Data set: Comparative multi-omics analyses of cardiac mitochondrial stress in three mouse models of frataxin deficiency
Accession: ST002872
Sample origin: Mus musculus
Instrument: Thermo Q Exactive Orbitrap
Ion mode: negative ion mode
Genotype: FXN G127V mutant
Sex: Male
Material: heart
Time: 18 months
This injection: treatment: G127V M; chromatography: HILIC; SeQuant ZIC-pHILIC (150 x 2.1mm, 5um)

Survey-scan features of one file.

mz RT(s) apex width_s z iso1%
175.025 683 4.7e5 11 1 7
328.058 683 3.6e5 16 1 10
116.035 686 5.7e5 20 1 6
146.039 687 4.9e5 10 - -
133.052 687 2.9e5 387 - -
155.001 687 2.6e5 6 - -
146.037 687 2.0e5 5 - -
146.046 690 9.2e7 13 1 0
147.049 690 5.2e6 13 1 2
196.028 690 1.1e6 12 1 5
116.035 690 5.4e5 33 - -
228.049 690 1.4e5 18 - -
128.035 691 1.0e7 46 1 0
102.056 691 2.2e6 13 1 5
315.081 691 1.2e6 12 1 10
129.039 691 6.3e5 44 - -
308.098 691 2.6e5 10 1 16
337.063 691 2.3e5 13 1 18
168.027 691 1.8e5 17 - -
331.046 691 1.7e5 12 - -
286.060 692 3.1e6 12 1 9
88.040 692 5.7e5 10 - -
166.018 692 2.1e5 13 1 9
155.001 693 2.8e5 7 - -
682.127 694 1.8e5 12 1 22
272.054 696 2.4e5 12 - -
382.550 697 7.8e5 16 2 26
252.055 697 2.6e5 12 1 14
160.061 697 1.7e5 12 - -
115.004 698 4.0e5 6 - -
301.065 698 3.3e5 7 1 12
229.083 698 2.0e5 14 1 14
105.960 698 1.7e5 271 - -
218.067 698 1.6e5 14 - -
165.019 699 1.3e6 15 1 9
135.971 699 3.1e5 68 - -
132.025 699 2.5e5 7 - -
547.121 701 3.0e5 12 1 18
487.100 701 1.3e5 12 1 17
620.137 702 1.6e5 10 1 22
132.030 703 4.2e7 15 1 0
133.033 703 1.9e6 15 1 2
88.040 703 8.9e5 28 - -
115.004 703 5.2e5 13 - -
103.040 703 4.3e5 30 - -
151.015 704 1.1e6 32 - -
253.050 704 3.5e5 14 - -
287.050 707 1.2e6 13 - -
122.025 707 2.7e5 20 - -
101.024 709 5.4e5 47 - -
214.033 709 1.6e5 16 - -
155.002 711 2.8e5 23 - -
188.056 711 2.4e5 13 1 7
89.024 712 5.9e6 70 - -
145.050 712 1.9e5 19 - -
161.045 713 5.9e5 12 1 6
221.025 713 1.4e5 100 - -
215.033 715 2.8e5 8 - -
308.099 715 2.4e5 12 1 11
200.056 715 2.0e5 11 - -
239.077 716 2.3e6 18 1 9
179.056 716 1.6e6 17 1 6
304.044 716 3.8e5 6 1 8
204.051 716 1.7e5 8 - -
324.087 716 1.7e5 9 1 12
248.984 717 1.3e5 8 - -
253.009 718 2.6e5 19 - -
175.025 720 3.9e5 17 1 8
402.986 720 2.7e5 13 1 11
347.038 720 1.6e5 13 - -
270.932 721 5.2e5 14 - -
171.000 721 1.6e5 13 - -
343.020 722 1.2e7 11 1 8
365.002 722 2.9e5 17 1 8
537.016 722 2.2e5 13 1 12
171.006 723 2.4e7 14 1 4
140.012 723 1.9e6 16 - -
515.033 723 7.0e5 10 1 12
401.025 723 4.4e5 11 1 11
122.025 723 2.9e5 14 - -
312.025 723 2.1e5 14 1 8
229.012 725 7.5e5 15 1 5
78.959 725 3.3e5 20 - -
558.064 726 5.4e5 14 1 20
363.033 730 8.7e5 24 1 11
381.044 730 4.6e5 23 - -
112.999 730 3.6e5 93 - -
174.040 731 3.8e6 13 1 7
495.042 731 3.2e5 10 1 14
156.030 732 1.6e5 413 - -
323.028 735 9.4e5 14 1 10
103.040 735 3.9e5 27 - -
210.028 736 1.5e6 13 1 4
192.018 736 1.5e5 13 - -
303.032 737 6.1e5 14 1 7
255.075 739 3.5e5 17 1 7
426.022 740 3.0e6 17 1 11
191.020 741 2.9e6 21 - -
147.030 741 2.8e6 36 1 5
101.024 741 6.1e5 32 - -
